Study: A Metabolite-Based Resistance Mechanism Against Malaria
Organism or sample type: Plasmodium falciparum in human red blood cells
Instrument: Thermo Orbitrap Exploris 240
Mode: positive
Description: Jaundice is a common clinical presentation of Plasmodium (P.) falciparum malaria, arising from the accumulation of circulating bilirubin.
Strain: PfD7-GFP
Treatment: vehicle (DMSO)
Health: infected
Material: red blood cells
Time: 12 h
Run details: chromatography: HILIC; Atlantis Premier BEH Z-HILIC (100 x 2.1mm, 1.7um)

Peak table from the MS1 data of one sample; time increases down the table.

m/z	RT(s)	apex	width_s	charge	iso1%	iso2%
211.0757	111	6.2e4	9	-	-	-
190.0472	111	6.0e4	13	-	-	-
194.1172	112	1.7e5	27	-	-	-
452.3936	112	1.1e5	10	-	-	-
253.2635	112	8.5e4	226	-	-	-
293.1492	112	7.5e4	6	-	-	-
617.1522	113	1.8e5	36	-	-	-
168.0608	113	1.0e5	13	-	-	-
83.0602	114	2.8e5	7	-	-	-
314.1804	114	8.0e4	22	-	-	-
104.1068	115	7.1e4	5	-	-	-
791.2420	117	3.2e5	12	1	50	15
76.0391	117	3.1e5	16	-	-	-
159.0471	117	1.9e5	7	-	-	-
87.0261	117	8.5e4	7	-	-	-
251.0772	118	1.3e5	8	-	-	-
162.0573	118	6.2e4	10	-	-	-
258.1696	119	1.9e5	10	1	18	-
795.2493	119	1.4e5	9	1	41	-
101.0707	120	6.6e4	49	-	-	-
195.1224	121	4.1e5	9	-	-	-
184.9852	121	2.8e5	55	-	-	-
83.0602	121	2.5e5	8	-	-	-
266.1383	121	1.1e5	11	-	-	-
146.9801	121	6.9e4	55	-	-	-
130.0860	122	1.2e5	6	-	-	-
160.1078	122	1.1e5	6	-	-	-
756.1842	122	6.3e4	9	1	46	-
267.1449	123	7.3e4	10	-	-	-
83.0602	124	2.7e5	6	1	7	-
651.1442	124	1.4e5	35	-	-	-
244.1540	124	1.0e5	13	-	-	-
97.0758	125	1.8e5	16	-	-	-
353.0473	125	1.3e5	8	1	20	-
302.1957	126	5.1e5	10	1	17	-
61.0476	127	1.9e5	32	-	-	-
674.1346	127	7.7e4	33	-	-	-
692.1843	128	5.7e4	6	-	-	-
83.0601	129	2.5e5	6	-	-	-
135.1028	129	6.2e4	7	-	-	-
195.1224	130	4.1e5	34	-	-	-
130.0860	130	1.7e5	10	-	-	-
76.0391	132	3.5e5	22	-	-	-
136.0615	133	3.1e5	5	-	-	-
785.2494	134	9.8e4	15	1	48	-
690.1092	134	7.1e4	39	-	-	-
152.0704	135	2.0e5	15	1	10	-
347.1232	135	1.6e5	12	1	21	-
172.1329	136	2.4e5	39	-	-	-
194.1172	137	1.4e5	6	-	-	-
171.1489	139	2.9e5	45	-	-	-
233.1573	139	1.1e5	18	-	-	-
68.6873	139	8.8e4	18	-	-	-
751.2303	140	1.1e5	12	1	44	-
377.1450	141	2.4e5	11	1	18	-
137.0455	143	2.3e5	4	-	-	-
190.0893	143	1.5e5	9	-	-	-
136.0616	144	5.7e5	9	-	-	-
76.0391	144	2.9e5	15	-	-	-
617.1522	144	7.8e4	7	-	-	-
375.3213	144	6.5e4	27	-	-	-
123.0551	145	2.4e5	220	-	-	-
84.0806	146	2.1e5	55	-	-	-
184.9852	147	2.2e5	19	-	-	-
182.1033	147	2.2e5	4	-	-	-
194.1172	147	1.5e5	48	-	-	-
200.0849	147	1.4e5	9	-	-	-
616.2183	149	1.2e5	57	-	-	-
81.0168	151	2.6e5	19	-	-	-
190.0893	151	2.0e5	10	1	11	-
268.1037	152	1.5e5	28	-	-	-
230.9821	154	7.1e4	19	-	-	-
84.0806	155	2.1e5	21	-	-	-
137.0511	155	1.7e5	10	-	-	-
137.0384	155	9.2e4	12	-	-	-
83.5798	155	8.2e4	18	-	-	-
137.9872	155	6.7e4	14	-	-	-
681.4817	155	5.7e4	35	-	-	-
137.0548	155	5.7e4	14	-	-	-
182.1033	155	4.7e5	8	-	-	-
754.2201	155	3.9e5	18	-	-	-
616.2087	155	2.4e5	13	-	-	-
195.0986	155	1.6e5	17	-	-	-
70.0650	155	6.3e4	112	-	-	-
375.0088	155	5.8e4	15	-	-	-
307.1219	156	1.8e5	17	1	20	-
158.1537	156	1.0e5	17	-	-	-
663.4521	156	7.2e4	34	-	-	-
311.0397	156	6.5e4	16	-	-	-
209.1016	157	6.7e4	16	-	-	-
83.0602	158	3.3e5	81	-	-	-
750.2187	158	1.9e5	19	1	54	-
90.0547	158	1.8e5	38	-	-	-
496.4200	158	7.9e4	118	-	-	-
251.1386	158	6.6e4	16	-	-	-
124.0391	159	7.7e4	6	-	-	-
755.2224	159	6.1e4	16	-	-	-
182.1033	160	4.6e5	10	1	11	-
274.0811	160	9.0e4	14	-	-	-
118.0609	160	7.4e4	13	-	-	-
137.0493	162	3.2e5	7	-	-	-
118.0860	162	2.5e5	32	1	7	-
337.1323	162	2.1e5	14	-	-	-
137.0516	162	9.2e4	7	-	-	-
76.0391	164	3.2e5	10	-	-	-
276.1008	164	1.5e5	17	1	31	-
94.0649	165	1.3e5	13	-	-	-
226.1005	165	9.5e4	18	-	-	-
76.0391	167	3.1e5	3	-	-	-
132.1016	168	2.4e5	6	-	-	-
336.1627	168	1.3e5	8	1	17	-
166.0720	169	1.2e5	13	-	-	-
676.2070	170	1.2e5	13	1	44	-
335.1663	170	7.6e4	7	-	-	-
690.1085	171	1.1e5	47	-	-	-
653.1395	171	8.2e4	32	-	-	-
184.9852	173	2.3e5	41	-	-	-
744.1633	173	1.1e5	21	1	47	-
68.2427	173	5.7e4	29	-	-	-
728.1889	174	4.6e5	22	-	-	-
130.1588	174	2.0e5	19	-	-	-
669.1784	174	1.3e5	30	1	43	30
674.1344	174	8.7e4	38	1	48	40
163.1227	174	7.0e4	18	-	-	-
651.1444	175	3.1e5	24	1	40	-
167.0925	175	1.2e5	22	-	-	-
76.0391	176	3.3e5	15	-	-	-
200.0849	177	1.6e5	13	1	12	-
617.1522	177	7.5e4	29	-	-	-
61.0476	178	1.9e5	81	-	-	-
168.0653	179	3.4e5	27	-	-	-
84.0806	179	1.9e5	38	-	-	-
729.1922	179	1.9e5	21	-	-	-
85.0758	179	8.2e4	6	-	-	-
61.0396	180	2.7e5	5	-	-	-
616.2087	181	1.5e5	6	-	-	-
195.1224	182	3.7e5	54	-	-	-
685.1662	182	1.9e5	47	-	-	-
172.1329	183	2.4e5	29	-	-	-
660.2130	183	1.2e5	37	-	-	-
700.1369	184	2.2e5	42	-	-	-
862.3119	184	9.7e4	17	1	57	19
104.0704	184	7.2e4	23	-	-	-
269.1256	184	7.0e4	12	-	-	-
276.1801	185	1.1e5	21	-	-	-
684.1630	186	4.8e5	51	-	-	-
616.1634	186	3.6e5	8	-	-	-
706.2186	186	1.6e5	36	1	43	-
616.2092	187	1.4e5	13	-	-	-
137.0456	188	3.8e5	16	-	-	-
76.0391	188	3.2e5	11	-	-	-
171.1489	189	2.7e5	10	-	-	-
114.0660	192	4.4e5	8	1	5	-
708.2418	192	7.9e4	34	1	27	-
701.1403	192	9.5e4	38	-	-	-
118.0860	194	2.2e5	16	-	-	-
76.0391	195	2.8e5	6	-	-	-
88.0755	195	1.5e5	85	-	-	-
707.2390	198	1.6e5	36	-	-	-
616.2091	200	1.1e5	7	-	-	-
60.0806	201	1.9e5	17	-	-	-
132.1017	202	2.3e5	24	-	-	-
375.3212	204	9.0e4	34	-	-	-
190.1071	207	4.4e5	16	1	9	-
148.1137	207	2.6e5	5	-	-	-
104.1043	207	1.6e5	3	-	-	-
105.1038	211	1.7e5	6	-	-	-
104.1210	212	7.1e4	9	-	-	-
148.1137	213	4.6e5	23	-	-	-
60.0807	213	6.9e4	8	-	-	-
231.1700	214	1.7e5	26	1	15	-
76.0392	215	2.8e5	13	-	-	-
83.0602	216	2.4e5	14	-	-	-
276.1009	218	5.6e4	23	-	-	-
184.9853	219	2.2e5	27	1	7	-
90.0548	219	1.7e5	52	-	-	-
105.1038	221	3.9e5	17	-	-	-
207.2064	221	5.7e4	13	-	-	-
104.1185	222	6.7e4	6	-	-	-
104.1116	223	2.6e5	4	-	-	-
104.1100	223	2.5e5	9	-	-	-
284.2063	223	1.1e5	40	1	18	-
243.1827	223	5.6e4	33	-	-	-
104.1209	224	1.5e5	4	-	-	-
147.1174	224	1.3e5	25	-	-	-
104.1143	224	9.0e4	19	-	-	-
616.2061	224	6.4e4	68	-	-	-
540.4464	224	5.7e4	39	-	-	-
104.1109	225	1.5e5	8	-	-	-
104.0920	225	1.2e5	10	-	-	-
104.1132	226	1.0e5	17	-	-	-
104.1233	227	7.2e4	11	-	-	-
130.0973	227	6.0e4	20	-	-	-
83.0602	228	2.2e5	8	-	-	-
61.0476	228	1.7e5	7	-	-	-
104.1145	228	7.6e4	8	-	-	-
132.1017	230	2.0e5	26	-	-	-
171.1489	232	2.4e5	9	-	-	-
214.1435	232	7.3e4	18	-	-	-
168.0652	235	2.2e5	7	-	-	-
